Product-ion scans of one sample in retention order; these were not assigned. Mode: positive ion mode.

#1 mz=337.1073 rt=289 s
mz:
131.049,132.053,135.044,147.044,161.060,176.047,177.055,231.080,259.075,261.091,289.086,290.089,319.096,337.107
Relative:
1.00,0.06,0.51,0.06,0.78,0.09,0.09,0.09,0.06,0.38,0.37,0.06,0.14,0.13

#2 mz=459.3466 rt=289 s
mz:
81.070,95.086,107.086,109.102,119.086,121.101,133.101,135.081,135.117,145.101,147.117,149.132,159.117,177.164
Relative:
0.19,0.44,0.35,0.40,1.00,0.36,0.19,0.27,0.27,0.18,0.23,0.20,0.18,0.19

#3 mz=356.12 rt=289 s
mz:
131.049,135.044,136.047,161.060,215.070,261.091,289.085
Relative:
0.11,1.00,0.13,0.07,0.02,0.03,0.03

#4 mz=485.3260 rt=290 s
mz:
95.086,107.086,109.102,119.086,121.101,133.101,175.148,187.148,189.164,205.159,233.153,421.310,439.321,485.326
Relative:
0.91,0.35,0.37,0.34,0.38,0.35,0.38,0.56,0.40,0.63,0.55,0.48,1.00,0.69

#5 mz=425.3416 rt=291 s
mz:
81.070,95.086,105.070,107.086,109.102,119.086,121.101,133.101,135.117,137.132,147.117,149.133,161.132,191.179
Relative:
0.62,1.00,0.37,0.52,0.54,0.45,0.54,0.51,0.48,0.49,0.41,0.35,0.38,0.46

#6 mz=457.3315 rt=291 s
mz:
81.070,95.086,107.086,109.102,119.086,121.101,133.101,135.117,147.117,159.117,161.133,173.133,187.148,189.164
Relative:
0.55,1.00,0.61,0.69,0.63,0.60,0.38,0.56,0.41,0.37,0.42,0.33,0.40,0.39

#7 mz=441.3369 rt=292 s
mz:
81.070,95.086,107.086,109.102,119.086,121.102,123.117,133.101,135.117,147.117,159.117,161.132,173.132,187.148
Relative:
0.60,1.00,0.69,0.78,0.49,0.71,0.44,0.49,0.58,0.60,0.49,0.45,0.43,0.45

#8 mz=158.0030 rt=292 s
mz:
55.935,74.938,76.934,78.998,97.008,102.092,106.992,115.964,117.960,125.003,128.951,133.975,135.945,146.961
Relative:
0.14,0.11,0.06,0.19,0.28,0.04,1.00,0.25,0.19,0.92,0.18,0.04,0.09,0.05

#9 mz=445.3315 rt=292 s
mz:
81.070,95.086,107.086,109.102,119.086,121.101,133.101,135.117,137.133,147.117,149.133,161.133,175.148,177.164
Relative:
0.52,1.00,0.61,0.78,0.33,0.73,0.35,0.51,0.34,0.36,0.42,0.54,0.28,0.52

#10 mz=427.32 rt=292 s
mz:
81.070,95.086,107.086,109.102,119.086,121.101,133.101,135.117,147.117,149.133,159.117,161.132,189.164,203.180
Relative:
0.53,1.00,0.73,0.76,0.42,0.77,0.59,0.65,0.58,0.43,0.37,0.51,0.46,0.53

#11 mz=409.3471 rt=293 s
mz:
81.070,95.086,107.086,109.102,119.086,121.101,133.101,135.117,137.133,145.101,159.117,161.133,185.133,187.148
Relative:
0.71,1.00,0.55,0.63,0.46,0.54,0.43,0.48,0.65,0.44,0.44,0.46,0.40,0.47

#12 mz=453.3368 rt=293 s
mz:
81.070,95.086,107.086,109.102,119.086,121.102,133.101,135.117,147.117,159.117,173.133,185.133,187.148,189.164
Relative:
0.56,1.00,0.82,0.76,0.60,0.83,0.69,0.56,0.45,0.48,0.48,0.59,0.53,0.56

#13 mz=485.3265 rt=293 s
mz:
95.086,109.102,119.086,173.132,175.148,187.148,189.164,233.154,403.299,421.310,439.322,467.316,468.319,485.326
Relative:
0.10,0.05,0.06,0.12,0.08,0.06,0.05,0.05,0.06,0.11,0.05,0.38,0.09,1.00

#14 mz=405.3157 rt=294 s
mz:
69.070,95.086,107.086,109.102,119.086,121.102,133.101,145.101,147.117,159.117,161.132,187.148,199.148,405.315
Relative:
0.50,0.82,0.51,0.81,0.60,0.50,0.71,0.45,0.45,0.50,0.42,0.54,0.49,1.00

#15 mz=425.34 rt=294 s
mz:
81.070,93.070,95.086,107.086,109.101,119.086,121.101,133.101,135.117,145.101,147.117,161.133,187.148,189.164
Relative:
0.69,0.53,1.00,0.89,0.86,0.71,0.78,0.74,0.70,0.53,0.63,0.59,0.53,0.56

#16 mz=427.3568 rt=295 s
mz:
69.070,81.070,95.086,107.086,109.102,119.086,121.101,123.117,133.101,135.117,137.133,147.117,149.133,161.132
Relative:
0.20,0.75,1.00,0.34,0.43,0.20,0.28,0.28,0.20,0.28,0.87,0.24,0.17,0.21

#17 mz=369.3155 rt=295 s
mz:
81.070,93.070,95.086,107.086,109.102,119.086,121.101,133.101,135.117,147.117,149.133,161.133,163.148,189.164
Relative:
0.50,0.32,0.48,0.55,0.40,0.38,0.47,0.35,0.67,1.00,0.40,0.62,0.50,0.31

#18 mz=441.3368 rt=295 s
mz:
69.070,81.070,95.086,107.086,109.101,119.086,121.101,133.101,135.117,145.101,147.117,159.117,175.148,187.148
Relative:
0.51,1.00,0.81,0.71,0.68,0.55,0.66,0.69,0.60,0.38,0.52,0.49,0.56,0.43

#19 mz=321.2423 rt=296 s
mz:
81.070,93.070,95.086,105.070,107.086,109.101,119.086,121.101,131.086,133.101,135.117,145.101,159.117,173.132
Relative:
0.18,0.18,1.00,0.22,0.21,0.14,0.18,0.20,0.25,0.18,0.18,0.29,0.19,0.29

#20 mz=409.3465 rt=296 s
mz:
81.070,95.086,107.086,109.101,119.086,121.101,133.101,135.117,145.101,159.117,173.132,187.148,189.164,201.164
Relative:
0.38,0.84,0.46,0.44,0.42,0.45,0.37,0.34,0.43,0.38,0.35,1.00,0.42,0.34

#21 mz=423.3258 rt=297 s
mz:
95.086,107.086,109.102,119.086,121.101,133.101,135.081,135.117,145.101,147.117,185.132,187.148,205.158,423.326
Relative:
0.72,0.55,0.52,0.47,0.63,0.46,1.00,0.60,0.46,0.46,0.46,0.54,0.89,0.97

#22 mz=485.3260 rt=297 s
mz:
81.071,95.086,109.101,119.086,121.101,135.117,137.133,173.133,175.148,421.311,449.306,467.316,468.318,485.326
Relative:
0.07,0.16,0.08,0.06,0.08,0.06,0.07,0.11,0.10,0.08,0.06,0.44,0.11,1.00

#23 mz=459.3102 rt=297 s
mz:
81.070,95.086,107.086,109.101,119.086,121.101,123.117,133.101,135.117,137.133,147.117,177.164,189.164,203.179
Relative:
0.49,1.00,0.44,0.74,0.37,0.58,0.42,0.31,0.47,0.40,0.32,0.39,0.34,0.31

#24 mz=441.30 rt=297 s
mz:
81.070,93.070,95.086,107.086,109.101,119.086,121.101,133.101,135.117,137.096,145.101,147.117,161.133,189.164
Relative:
0.52,0.34,1.00,0.74,0.69,0.53,0.73,0.54,0.54,0.41,0.37,0.56,0.61,0.51

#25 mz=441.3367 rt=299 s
mz:
81.070,95.086,107.086,109.101,119.086,121.101,133.101,135.117,137.096,145.101,147.117,159.117,161.132,441.337
Relative:
0.45,1.00,0.56,0.65,0.48,0.71,0.79,0.47,0.53,0.39,0.51,0.49,0.50,0.38

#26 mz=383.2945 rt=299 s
mz:
81.070,93.070,95.086,107.086,109.101,119.086,121.101,133.101,135.117,145.101,159.117,163.112,177.127,383.294
Relative:
0.22,0.20,0.34,0.23,0.27,0.32,0.21,0.23,0.24,0.39,0.23,1.00,0.27,0.32

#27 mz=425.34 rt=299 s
mz:
81.070,95.086,107.086,109.101,119.086,121.101,133.101,135.117,137.132,147.117,149.132,159.117,189.164,191.180
Relative:
0.65,1.00,0.65,0.57,0.48,0.62,0.49,0.67,0.44,0.56,0.46,0.52,0.41,0.44

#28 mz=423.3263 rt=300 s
mz:
81.070,95.086,107.086,109.101,119.086,121.101,133.101,135.117,145.101,147.117,159.117,161.132,173.132,187.148
Relative:
0.60,1.00,0.78,0.80,0.64,0.85,0.67,0.54,0.89,0.57,0.83,0.51,0.53,0.69

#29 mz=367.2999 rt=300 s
mz:
81.070,93.070,95.086,107.086,119.086,121.101,133.101,135.117,145.101,149.133,159.117,163.112,177.128,191.180
Relative:
0.64,0.52,0.71,0.55,0.58,0.60,0.43,0.71,0.47,0.56,0.74,0.49,1.00,0.75

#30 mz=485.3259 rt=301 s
mz:
64.071,81.071,95.086,107.086,109.102,119.086,121.102,133.101,135.117,145.101,173.133,175.149,187.148,485.325
Relative:
0.60,0.89,0.96,0.80,0.54,0.56,1.00,0.82,0.63,0.58,0.51,0.56,0.63,1.00

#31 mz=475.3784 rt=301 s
mz:
95.086,107.086,109.102,121.101,123.117,127.112,133.101,135.117,147.117,149.096,149.132,161.133,335.258,475.379
Relative:
0.11,0.08,0.11,0.12,0.07,0.07,0.07,0.10,0.07,0.10,0.07,0.08,0.18,1.00

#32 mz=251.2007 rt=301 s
mz:
67.055,79.055,81.070,93.070,95.086,107.086,109.102,121.101,123.117,135.117,145.101,149.096,149.133,163.112
Relative:
0.88,0.13,1.00,0.25,0.60,0.21,0.26,0.33,0.18,0.30,0.09,0.09,0.10,0.13

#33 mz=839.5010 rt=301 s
mz:
472.292,518.296,519.297,573.338,585.344,601.332,627.382,632.374,633.381,645.397,712.439,811.505,812.508,839.501
Relative:
0.03,0.50,0.08,0.11,0.03,0.13,0.07,0.22,0.05,0.12,0.10,0.25,0.08,1.00

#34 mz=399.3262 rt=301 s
mz:
81.070,95.086,107.086,109.102,119.086,121.101,123.117,133.101,135.117,137.133,147.117,149.133,159.117,173.132
Relative:
0.65,1.00,0.54,0.67,0.37,0.48,0.47,0.45,0.59,0.69,0.36,0.44,0.33,0.30

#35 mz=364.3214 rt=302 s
mz:
86.061,88.076,91.055,92.058,102.092,118.087,212.237,242.248,254.248,256.264,257.267,272.258,273.262,364.321
Relative:
0.03,0.08,1.00,0.04,0.05,0.06,0.02,0.13,0.04,0.52,0.05,0.33,0.03,0.27

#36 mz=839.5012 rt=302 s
mz:
518.296,519.298,573.338,601.332,602.338,632.375,633.378,645.395,646.398,712.436,713.440,811.506,812.509,839.501
Relative:
0.68,0.31,0.17,0.14,0.12,0.28,0.19,0.16,0.09,0.13,0.10,0.25,0.25,1.00

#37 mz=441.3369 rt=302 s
mz:
81.070,95.086,107.086,109.102,119.086,121.102,123.117,133.101,135.117,145.101,147.117,159.117,161.132,187.149
Relative:
0.61,1.00,0.78,0.92,0.60,0.75,0.44,0.59,0.64,0.50,0.67,0.58,0.60,0.46

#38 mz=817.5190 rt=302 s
mz:
100.113,101.116,128.107,129.066,156.102,225.123,256.166,308.197,336.191,407.266,435.258
Relative:
1.00,0.03,0.05,0.03,0.02,0.02,0.11,0.11,0.06,0.11,0.04

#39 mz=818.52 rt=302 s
mz:
84.081,100.113,101.116,128.107,129.066,156.102,256.166,308.197,309.200,336.191,407.266,408.269,435.257,436.259
Relative:
0.02,1.00,0.08,0.04,0.03,0.03,0.11,0.11,0.03,0.06,0.10,0.03,0.03,0.02

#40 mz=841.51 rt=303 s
mz:
518.295,519.298,520.302,574.341,602.334,632.373,633.378,634.380,646.398,647.402,713.440,812.508,813.511,841.506
Relative:
0.44,0.65,0.14,0.16,0.23,0.11,0.31,0.13,0.17,0.10,0.19,0.42,0.21,1.00

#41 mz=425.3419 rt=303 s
mz:
81.070,95.086,107.086,109.102,119.086,121.102,123.117,133.101,135.117,137.133,147.117,149.133,159.117,161.133
Relative:
0.60,1.00,0.63,0.59,0.51,0.59,0.41,0.55,0.68,0.50,0.53,0.45,0.54,0.56

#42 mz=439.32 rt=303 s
mz:
81.070,95.086,107.086,109.102,119.086,121.102,133.101,135.117,145.101,147.117,149.133,159.117,161.133,203.143
Relative:
0.53,1.00,0.74,0.76,0.64,0.71,0.60,0.66,0.47,0.48,0.44,0.55,0.60,0.45

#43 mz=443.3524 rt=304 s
mz:
81.070,95.086,107.086,109.102,121.101,123.117,135.117,137.133,149.133,161.133,163.148,175.148,189.164,191.179
Relative:
0.67,1.00,0.36,0.67,0.49,0.43,0.52,0.58,0.33,0.34,0.40,0.85,0.88,0.57

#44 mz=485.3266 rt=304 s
mz:
95.086,107.086,109.102,119.086,121.101,133.101,135.117,175.148,187.148,189.164,201.127,411.290,421.311,439.321
Relative:
0.62,0.36,0.43,0.39,0.50,0.42,0.42,0.45,0.37,0.34,1.00,0.80,0.34,0.52

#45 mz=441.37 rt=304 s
mz:
81.070,95.086,107.086,109.102,121.101,123.117,133.101,135.117,137.133,145.101,147.117,149.133,161.132,173.133
Relative:
0.59,1.00,0.36,0.52,0.40,0.32,0.35,0.43,0.56,0.24,0.33,0.29,0.29,0.27

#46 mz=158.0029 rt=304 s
mz:
55.935,74.938,76.934,78.998,97.008,102.092,106.992,115.964,117.960,125.003,128.951,133.975,135.945,146.961
Relative:
0.12,0.12,0.08,0.17,0.30,0.05,0.98,0.31,0.23,1.00,0.18,0.05,0.09,0.05

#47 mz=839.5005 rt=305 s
mz:
372.227,518.295,519.298,573.341,601.333,602.340,627.386,632.375,633.378,645.398,712.440,811.504,812.508,839.500
Relative:
0.05,0.52,0.09,0.10,0.12,0.02,0.08,0.24,0.07,0.11,0.13,0.29,0.08,1.00

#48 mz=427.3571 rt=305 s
mz:
81.070,95.086,107.086,109.102,119.086,121.101,123.117,135.117,137.133,145.101,147.117,149.133,159.117,161.133
Relative:
0.63,1.00,0.29,0.47,0.23,0.29,0.42,0.34,0.83,0.20,0.21,0.26,0.24,0.21

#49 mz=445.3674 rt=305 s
mz:
81.070,95.086,107.086,109.102,119.086,121.101,135.117,147.117,161.133,175.148,187.148,189.164,191.180,201.164
Relative:
0.63,1.00,0.52,0.61,0.50,0.58,0.63,0.50,0.55,0.47,0.47,0.47,0.54,0.53

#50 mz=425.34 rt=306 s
mz:
81.070,95.086,107.086,109.102,119.086,121.102,133.101,135.117,147.117,149.133,159.117,161.133,189.164,191.180
Relative:
0.61,1.00,0.55,0.61,0.40,0.65,0.61,0.67,0.53,0.43,0.43,0.78,0.40,0.48

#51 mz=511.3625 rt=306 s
mz:
86.045,229.851,260.308,281.692,319.213,337.225,355.239,511.360
Relative:
0.01,0.01,0.01,0.01,0.01,0.03,0.02,1.00

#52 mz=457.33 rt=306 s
mz:
81.070,95.086,107.086,109.102,119.086,121.102,123.117,135.117,137.133,147.117,149.133,181.086,189.164,191.179
Relative:
0.53,1.00,0.51,0.69,0.32,0.68,0.35,0.66,0.34,0.35,0.36,0.50,0.35,0.81

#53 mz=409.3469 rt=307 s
mz:
81.070,95.086,107.086,109.102,119.086,121.101,123.117,133.101,135.117,145.101,147.117,159.117,161.133,201.164
Relative:
0.67,1.00,0.54,0.63,0.44,0.51,0.40,0.41,0.47,0.44,0.38,0.43,0.44,0.49

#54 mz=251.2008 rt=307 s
mz:
67.055,79.055,81.070,93.070,95.086,107.086,109.102,121.101,123.117,135.117,145.101,149.096,149.133,163.112
Relative:
0.89,0.15,1.00,0.27,0.63,0.26,0.28,0.35,0.18,0.29,0.10,0.13,0.10,0.13

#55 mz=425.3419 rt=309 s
mz:
81.070,95.086,107.086,109.102,119.086,121.101,133.101,135.117,147.117,161.132,187.148,189.164,205.159,425.341
Relative:
0.27,0.43,0.27,0.38,0.24,0.35,0.31,0.33,0.24,0.25,0.24,0.26,0.95,1.00

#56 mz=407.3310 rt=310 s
mz:
81.071,95.086,107.086,109.102,119.086,121.102,133.101,135.117,145.101,147.117,159.117,161.133,187.149,407.333
Relative:
0.56,1.00,0.61,0.70,0.58,0.70,0.65,0.73,0.45,0.48,0.50,0.47,0.60,0.47

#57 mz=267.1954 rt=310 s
mz:
64.046,67.055,71.086,81.070,83.086,91.055,93.070,95.086,99.081,107.050,133.101,135.081,149.096,151.112
Relative:
0.13,0.07,1.00,0.09,0.07,0.06,0.06,0.06,0.44,0.07,0.07,0.06,0.12,0.19

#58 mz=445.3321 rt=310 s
mz:
81.071,95.086,107.086,109.102,121.102,133.101,135.117,149.133,189.164,191.180,257.227,399.326,409.310,427.320
Relative:
0.39,0.72,0.51,0.59,0.69,0.42,0.77,0.43,0.39,1.00,0.53,0.70,0.41,0.72

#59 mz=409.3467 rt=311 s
mz:
81.070,95.086,107.086,109.102,121.101,123.117,133.101,135.117,137.133,145.101,147.117,161.133,187.148,201.164
Relative:
0.69,1.00,0.47,0.58,0.45,0.39,0.41,0.54,0.44,0.39,0.37,0.38,0.37,0.36

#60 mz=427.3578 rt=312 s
mz:
81.070,95.086,107.086,109.102,119.086,121.102,123.117,135.117,137.133,147.117,149.133,161.133,163.148,205.159
Relative:
0.70,1.00,0.39,0.57,0.25,0.48,0.35,0.45,0.54,0.28,0.34,0.29,0.26,0.31

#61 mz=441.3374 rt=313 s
mz:
81.071,95.086,107.086,109.102,119.086,121.102,123.117,133.101,135.117,137.133,145.101,147.117,161.133,189.164
Relative:
0.69,1.00,0.45,0.60,0.34,0.52,0.50,0.32,0.45,0.73,0.31,0.33,0.39,0.34

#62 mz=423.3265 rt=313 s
mz:
95.086,107.086,109.102,119.086,121.102,133.101,135.117,145.101,147.117,159.117,161.133,173.132,187.148,423.326
Relative:
0.96,0.85,1.00,0.79,0.81,0.99,0.76,0.63,0.78,0.70,0.59,0.66,0.79,0.58

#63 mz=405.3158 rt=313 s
mz:
95.086,107.086,109.102,119.086,121.102,133.101,145.101,147.117,159.117,161.133,173.133,185.133,187.148,405.315
Relative:
0.59,0.56,0.50,0.53,0.54,0.68,0.48,0.40,0.48,0.38,0.61,0.47,0.44,1.00

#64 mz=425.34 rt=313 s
mz:
81.070,95.086,107.086,109.101,119.086,121.101,123.117,133.101,135.117,147.117,149.132,159.117,161.132,187.148
Relative:
0.51,1.00,0.57,0.81,0.58,0.65,0.42,0.56,0.62,0.52,0.45,0.44,0.56,0.55

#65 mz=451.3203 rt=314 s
mz:
95.086,107.086,109.101,119.086,121.101,133.101,147.117,159.117,173.132,185.132,187.148,201.164,215.179,405.315
Relative:
0.64,0.83,0.69,0.84,0.72,0.79,0.70,0.61,0.62,0.60,0.71,0.63,1.00,0.89

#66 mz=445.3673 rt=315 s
mz:
95.086,107.086,109.101,113.096,121.101,133.101,135.117,147.117,191.143,191.179,203.179,207.174,219.174,427.357
Relative:
0.37,0.25,0.30,0.42,0.27,0.31,0.40,0.26,0.38,0.50,0.67,0.27,1.00,0.65

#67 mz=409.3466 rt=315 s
mz:
64.083,69.070,81.070,95.086,107.086,109.101,121.101,123.117,133.101,135.117,137.132,161.132,187.148,409.347
Relative:
0.25,0.33,0.73,1.00,0.23,0.47,0.33,0.38,0.24,0.26,0.85,0.24,0.24,0.24

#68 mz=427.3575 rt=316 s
mz:
81.070,95.086,97.065,107.086,109.102,121.101,123.117,135.117,137.132,147.117,149.133,161.132,163.148,205.159
Relative:
0.82,1.00,0.24,0.40,0.51,0.41,0.40,0.37,0.86,0.24,0.31,0.27,0.27,0.31

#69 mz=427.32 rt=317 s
mz:
69.071,81.070,95.086,107.086,109.102,119.086,121.101,123.117,133.101,135.117,137.133,147.117,149.133,161.132
Relative:
0.21,0.65,1.00,0.33,0.51,0.21,0.38,0.36,0.21,0.34,0.78,0.22,0.27,0.25

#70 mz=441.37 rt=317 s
mz:
81.070,95.086,107.086,109.101,119.086,121.101,133.101,135.117,147.117,173.132,189.164,201.127,203.143,423.325
Relative:
0.60,1.00,0.75,0.76,0.71,0.93,0.60,0.91,0.52,0.54,0.58,0.57,0.66,0.81

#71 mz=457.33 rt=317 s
mz:
81.070,95.086,107.086,109.101,119.086,121.101,123.117,133.101,135.117,147.117,161.133,173.132,189.164,191.180
Relative:
0.54,1.00,0.60,0.73,0.50,0.75,0.45,0.55,0.47,0.46,0.44,0.44,0.39,0.44

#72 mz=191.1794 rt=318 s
mz:
55.055,69.071,81.070,83.086,93.070,95.086,97.102,107.086,109.102,121.101,123.117,135.117,149.132,191.179
Relative:
0.07,0.25,0.12,0.14,0.20,0.65,0.09,0.37,0.34,0.73,0.06,0.60,0.15,1.00

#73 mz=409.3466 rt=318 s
mz:
81.070,95.086,107.086,109.102,119.086,121.101,123.117,135.117,137.133,145.101,161.132,187.148,189.164,201.164
Relative:
0.64,1.00,0.39,0.49,0.32,0.40,0.29,0.39,0.57,0.34,0.35,0.85,0.32,0.36

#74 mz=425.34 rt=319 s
mz:
81.070,95.086,107.086,109.101,119.086,121.101,123.117,133.101,135.117,147.117,149.133,161.132,189.164,191.179
Relative:
0.56,1.00,0.50,0.62,0.35,0.63,0.32,0.50,0.53,0.49,0.36,0.64,0.36,0.33

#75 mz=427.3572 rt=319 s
mz:
81.070,95.086,107.086,109.101,119.086,121.101,123.117,133.101,135.117,137.133,147.117,149.133,161.132,191.180
Relative:
0.62,1.00,0.52,0.58,0.37,0.49,0.37,0.39,0.46,0.53,0.34,0.34,0.38,0.33

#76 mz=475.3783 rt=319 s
mz:
95.086,107.086,109.102,111.081,119.086,121.101,123.117,133.101,135.081,135.117,147.117,149.133,199.148,217.159
Relative:
0.92,0.33,0.73,0.29,0.30,0.52,1.00,0.38,0.37,0.53,0.32,0.33,0.30,0.62

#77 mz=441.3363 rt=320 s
mz:
81.070,95.086,107.086,109.101,119.086,121.101,123.117,133.101,135.117,137.133,149.133,159.117,161.133,173.133
Relative:
0.51,1.00,0.51,0.71,0.43,0.67,0.49,0.39,0.62,0.40,0.42,0.42,0.38,0.35

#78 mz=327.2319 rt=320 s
mz:
95.086,107.086,109.102,111.081,119.086,121.101,135.081,137.096,145.101,149.096,159.117,241.158,309.222,327.232
Relative:
0.14,0.11,0.10,0.11,0.15,0.10,0.31,1.00,0.12,0.10,0.10,0.10,0.20,0.13

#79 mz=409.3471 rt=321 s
mz:
81.070,95.086,107.086,109.102,119.086,121.102,133.101,135.117,137.133,145.101,149.133,161.133,163.148,187.148
Relative:
0.65,1.00,0.48,0.53,0.35,0.50,0.35,0.49,0.53,0.35,0.39,0.35,0.36,0.36

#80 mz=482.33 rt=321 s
mz:
95.086,159.117,437.346,438.343,482.333
Relative:
0.01,0.01,0.01,0.01,1.00

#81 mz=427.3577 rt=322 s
mz:
81.071,93.070,95.086,107.086,109.102,119.086,121.102,133.101,135.117,147.117,149.133,161.133,163.148,177.164
Relative:
0.65,0.39,1.00,0.65,0.73,0.42,0.76,0.45,0.71,0.40,0.42,0.41,0.35,0.47

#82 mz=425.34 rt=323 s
mz:
81.070,95.086,107.086,109.102,119.086,121.101,133.101,135.117,137.133,147.117,149.133,161.133,175.148,189.164
Relative:
0.65,1.00,0.56,0.52,0.38,0.64,0.55,0.59,0.39,0.48,0.37,0.64,0.40,0.44

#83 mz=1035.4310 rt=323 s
mz:
105.034,117.070,122.060,142.063,238.123,260.105,292.095,293.098,529.210
Relative:
0.02,0.03,0.02,0.02,0.25,0.14,1.00,0.08,0.04

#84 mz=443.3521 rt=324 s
mz:
81.071,95.086,107.086,109.102,121.102,133.102,135.117,137.133,147.117,149.133,161.133,163.148,189.164,191.180
Relative:
0.39,1.00,0.41,0.50,0.66,0.37,0.55,0.35,0.37,0.36,0.51,0.39,0.34,0.42

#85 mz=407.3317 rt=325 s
mz:
69.071,81.071,95.086,107.086,109.102,119.086,121.102,133.101,135.117,147.117,159.117,161.133,187.148,189.164
Relative:
0.55,0.66,1.00,0.63,0.69,0.50,0.64,0.47,0.58,0.54,0.50,0.48,0.55,0.44

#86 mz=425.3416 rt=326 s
mz:
81.070,95.086,107.086,109.101,119.086,121.101,123.117,133.101,135.117,137.132,147.117,149.133,161.132,191.180
Relative:
0.55,1.00,0.52,0.67,0.39,0.56,0.37,0.42,0.59,0.39,0.43,0.38,0.55,0.45

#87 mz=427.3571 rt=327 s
mz:
81.070,95.086,107.086,109.101,119.086,121.101,133.101,135.117,147.117,159.117,161.132,175.148,187.148,201.164
Relative:
0.67,0.92,0.69,0.82,0.49,0.63,0.41,0.67,0.44,0.39,0.60,0.43,1.00,0.92

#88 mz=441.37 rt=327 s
mz:
81.070,95.086,107.086,109.101,119.086,121.101,123.117,133.101,135.117,147.117,159.117,161.133,187.148,189.164
Relative:
0.49,1.00,0.62,0.79,0.40,0.81,0.45,0.53,0.71,0.46,0.37,0.36,0.37,0.44

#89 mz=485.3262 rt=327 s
mz:
81.070,95.086,107.086,119.086,121.102,133.101,147.117,149.133,175.148,187.148,189.164,191.143,421.310,467.315
Relative:
0.33,0.68,0.44,0.39,0.47,0.37,0.33,0.60,1.00,0.45,0.39,0.39,0.63,0.65

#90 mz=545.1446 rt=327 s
mz:
414.072,427.081,429.100,441.099,444.083,445.092,455.075,456.083,459.107,460.112,470.099,471.107,487.102,488.106
Relative:
0.09,0.28,0.24,0.14,0.13,0.33,0.09,0.21,1.00,0.22,0.23,0.44,0.60,0.10

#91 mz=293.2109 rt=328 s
mz:
57.034,67.055,81.070,91.055,93.070,95.086,105.070,107.086,109.065,109.101,119.086,121.102,133.101,219.174
Relative:
0.21,0.28,0.43,0.20,0.31,0.53,0.20,0.20,0.19,0.19,0.25,0.23,0.25,1.00

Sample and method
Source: Euphorbiaceae
Acquired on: Q-Exactive Plus
Preparation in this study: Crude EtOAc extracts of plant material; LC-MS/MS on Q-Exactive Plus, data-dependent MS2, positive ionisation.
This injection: extract: ethyl acetate; method: Q-Exactive Plus, ddMS2, positive mode; material: plant crude extract; setting: New Caledonia
Title: New Caledonian Euphorbiaceae part2
Accession: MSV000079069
